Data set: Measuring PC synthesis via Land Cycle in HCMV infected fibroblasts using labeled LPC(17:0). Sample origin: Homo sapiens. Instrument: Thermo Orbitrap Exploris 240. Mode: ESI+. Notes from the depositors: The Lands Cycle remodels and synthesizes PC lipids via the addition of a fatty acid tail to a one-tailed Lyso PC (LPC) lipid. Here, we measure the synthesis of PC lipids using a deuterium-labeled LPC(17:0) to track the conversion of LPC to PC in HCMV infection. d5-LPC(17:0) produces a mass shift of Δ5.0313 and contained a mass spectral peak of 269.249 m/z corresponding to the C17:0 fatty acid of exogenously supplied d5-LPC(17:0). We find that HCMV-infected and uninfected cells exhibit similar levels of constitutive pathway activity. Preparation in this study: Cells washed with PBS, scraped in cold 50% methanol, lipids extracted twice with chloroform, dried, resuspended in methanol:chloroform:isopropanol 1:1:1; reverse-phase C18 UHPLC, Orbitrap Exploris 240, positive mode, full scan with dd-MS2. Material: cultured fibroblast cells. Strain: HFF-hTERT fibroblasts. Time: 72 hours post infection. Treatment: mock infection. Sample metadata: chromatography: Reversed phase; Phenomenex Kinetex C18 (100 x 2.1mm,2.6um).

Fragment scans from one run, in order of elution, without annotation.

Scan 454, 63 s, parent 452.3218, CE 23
119.1265 / 20.2
141.1758 / 19.8
202.0782 / 100.0
228.9607 / 30.5

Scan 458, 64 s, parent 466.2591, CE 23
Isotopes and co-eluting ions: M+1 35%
230.0759 / 75.3
306.7532 / 75.6
382.9757 / 100.0
451.5489 / 80.1

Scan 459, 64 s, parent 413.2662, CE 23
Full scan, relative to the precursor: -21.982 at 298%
63.7406 / 11.5
65.7212 / 13.4
72.7393 / 13.1
74.1320 / 12.9
80.3596 / 11.0
94.2326 / 12.0
111.2952 / 11.8
113.6513 / 14.5
139.4943 / 12.3
141.3109 / 13.3
327.6407 / 12.6
392.1253 / 12.1
413.2658 / 100.0

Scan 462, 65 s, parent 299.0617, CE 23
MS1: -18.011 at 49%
130.1669 / 52.9
134.1253 / 55.8
225.1275 / 100.0
228.9569 / 57.8
228.9702 / 82.9

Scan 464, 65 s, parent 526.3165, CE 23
88.9786 / 24.4
112.1046 / 24.7
131.0855 / 22.3
154.1435 / 23.5
228.9589 / 100.0
228.9742 / 50.1
267.9838 / 24.4
284.6963 / 22.6
383.1143 / 23.3
426.1248 / 24.8

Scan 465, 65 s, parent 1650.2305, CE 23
624.6409 / 85.5
738.0557 / 100.0
1107.0085 / 91.6
1550.1366 / 84.3
1614.5555 / 87.7

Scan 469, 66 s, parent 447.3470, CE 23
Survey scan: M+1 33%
58.8924 / 43.0
125.9032 / 44.7
221.9985 / 36.0
228.9647 / 66.8
248.0700 / 48.1
293.0507 / 42.7
429.1459 / 100.0

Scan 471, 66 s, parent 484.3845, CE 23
96.9164 / 63.2
110.0358 / 61.5
134.9495 / 62.5
228.9632 / 100.0
453.1530 / 65.6

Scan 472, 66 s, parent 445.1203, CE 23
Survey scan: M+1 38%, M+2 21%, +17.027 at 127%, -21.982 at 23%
54.9780 / 78.5
76.8860 / 100.0
226.1934 / 87.6
405.7119 / 94.7

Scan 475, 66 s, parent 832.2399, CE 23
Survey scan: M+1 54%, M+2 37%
170.8522 / 7.7
173.8322 / 8.4
228.9686 / 16.3
239.0950 / 13.2
281.0524 / 10.0
299.0621 / 31.3
321.8780 / 8.8
355.0695 / 100.0
415.0376 / 22.8
429.0892 / 13.7
452.3790 / 7.9
495.5171 / 8.5
545.9412 / 8.5
609.6801 / 9.9
676.6895 / 10.4

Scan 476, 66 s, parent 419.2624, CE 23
53.6119 / 91.1
62.2844 / 71.6
74.5581 / 66.9
76.5502 / 100.0
105.8764 / 71.2
128.8751 / 81.1
168.4119 / 78.8
177.3533 / 68.2
198.4545 / 81.2
404.0703 / 85.2

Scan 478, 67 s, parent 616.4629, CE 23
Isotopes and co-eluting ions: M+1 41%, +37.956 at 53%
68.2458 / 68.5
73.7197 / 80.3
75.1466 / 65.7
80.4949 / 71.4
111.6193 / 81.8
117.2688 / 72.7
134.1095 / 73.8
134.9261 / 71.6
173.2717 / 100.0
247.3930 / 79.3
596.2445 / 75.6
